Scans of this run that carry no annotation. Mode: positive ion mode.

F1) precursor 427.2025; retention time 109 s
145.027;128
149.057;56
166.087;53
175.113;63
176.081;59
177.054;999
178.056;86
201.125;100
203.104;97
232.094;58
247.132;80
265.144;269
278.097;72
343.164;157

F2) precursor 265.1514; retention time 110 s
117.033;235
123.043;48
145.027;910
146.031;84
149.058;183
177.054;999
178.057;90

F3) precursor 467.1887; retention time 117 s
86.095;47
177.053;42
216.115;69
234.124;80
287.130;64
339.110;44
363.163;83
449.184;43
465.185;124
467.189;999

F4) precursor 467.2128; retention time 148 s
119.049;57
136.074;999
137.079;136
143.116;185
234.074;68
256.054;83
259.114;228
274.065;44
297.106;145
298.113;40
465.215;40

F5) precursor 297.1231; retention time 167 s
83.049;190
111.043;423
119.049;118
120.080;110
134.060;83
147.042;312
160.072;73
170.059;53
175.039;480
176.044;50
187.086;999
188.092;169
207.063;395
218.081;46

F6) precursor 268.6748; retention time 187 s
84.078;125
86.095;225
110.071;146
119.048;236
120.077;180
129.102;167
130.084;175
136.075;718
144.078;410
147.113;160
195.091;127
206.082;214
221.110;365
267.113;999

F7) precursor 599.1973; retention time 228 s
107.048;999
259.058;306
301.070;346
329.104;384
341.103;452
353.103;526
365.102;521
383.114;561
395.113;756
407.113;591
419.113;599
431.130;484
449.125;297
461.128;374

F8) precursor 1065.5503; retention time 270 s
127.038;155
145.049;559
163.059;614
255.210;664
273.221;999
274.224;191
325.113;257
399.326;160
417.336;646
418.340;183
435.274;248
579.390;268
903.496;297
1065.550;795

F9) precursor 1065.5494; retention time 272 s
127.038;154
145.049;556
163.059;635
255.210;651
273.221;999
274.224;206
325.113;262
399.326;163
417.336;631
418.340;181
435.274;279
579.390;238
903.496;279
1065.550;698

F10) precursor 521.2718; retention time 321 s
203.053;119
299.076;58
300.080;40
359.217;38
503.262;51
518.262;21
519.244;29
521.274;999

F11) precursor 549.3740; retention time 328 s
184.070;40
547.360;486
549.378;999

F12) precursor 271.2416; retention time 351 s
115.053;342
117.070;44
135.043;999
136.046;64
143.049;361
145.065;63
150.052;61
159.043;85
171.044;264
173.058;101
201.054;827
202.056;55

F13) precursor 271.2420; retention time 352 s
105.034;46
115.053;462
117.068;52
135.043;999
136.047;49
143.047;352
145.064;46
150.054;47
159.042;80
171.042;230
173.058;79
201.054;808
202.057;68
254.248;112

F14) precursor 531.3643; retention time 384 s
137.058;29
146.980;49
184.072;168
196.073;29
335.255;28
347.218;24
365.228;123
529.277;154
529.351;281
531.364;999

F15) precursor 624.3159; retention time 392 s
112.075;121
169.064;56
199.074;55
227.069;515
228.073;70
312.159;999
313.162;183
540.005;43
622.029;509

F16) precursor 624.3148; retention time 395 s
112.075;201
164.106;41
169.064;79
197.059;41
199.074;73
227.069;578
228.073;73
312.159;999
313.162;190
540.006;62
622.029;608

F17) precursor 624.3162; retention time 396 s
112.075;193
169.064;58
199.075;61
227.070;439
228.073;56
312.159;719
313.162;138
540.006;89
622.029;999

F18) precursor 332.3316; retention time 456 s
91.053;521
92.056;46
149.060;77
240.269;999
241.276;138
332.332;859

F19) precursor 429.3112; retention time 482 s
131.046;134
135.044;999
136.046;106
149.060;80
161.058;182
165.091;97
187.077;95
283.171;94
285.186;71
311.292;139
384.254;883
385.257;370
426.319;112
427.327;142

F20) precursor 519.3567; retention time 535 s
184.072;62
483.380;999
484.385;460
485.387;67
516.396;61

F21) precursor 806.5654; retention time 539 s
86.096;109
146.980;999
184.073;373
601.524;207
602.518;131
603.538;157
623.501;594
624.508;249
625.521;308
747.494;628
748.495;325
749.507;326
750.520;136
806.569;948

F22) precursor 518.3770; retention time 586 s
249.069;46
305.129;250
361.192;999
362.197;286
417.254;631
418.261;172
419.259;51
473.317;267
474.321;102

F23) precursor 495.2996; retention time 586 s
494.565;336
495.237;54
495.300;999
495.571;123

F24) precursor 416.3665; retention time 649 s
122.072;83
123.079;44
150.066;307
151.074;999
152.079;152
191.107;186
416.367;258

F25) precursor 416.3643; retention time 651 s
150.067;198
151.074;999
152.076;197
177.090;65
191.105;203
416.364;139

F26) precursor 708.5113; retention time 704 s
439.203;95
495.266;670
496.269;199
551.329;954
552.333;336
607.391;940
608.394;434
609.398;65
663.454;999
664.457;434
665.464;88

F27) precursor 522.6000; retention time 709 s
520.582;30
522.597;999

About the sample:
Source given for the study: food metagenome
MS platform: maXis
Material: food and beverage
Method: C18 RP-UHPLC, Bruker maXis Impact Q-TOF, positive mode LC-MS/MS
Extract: ethanol
Study: Global Foodomics dataset 3500
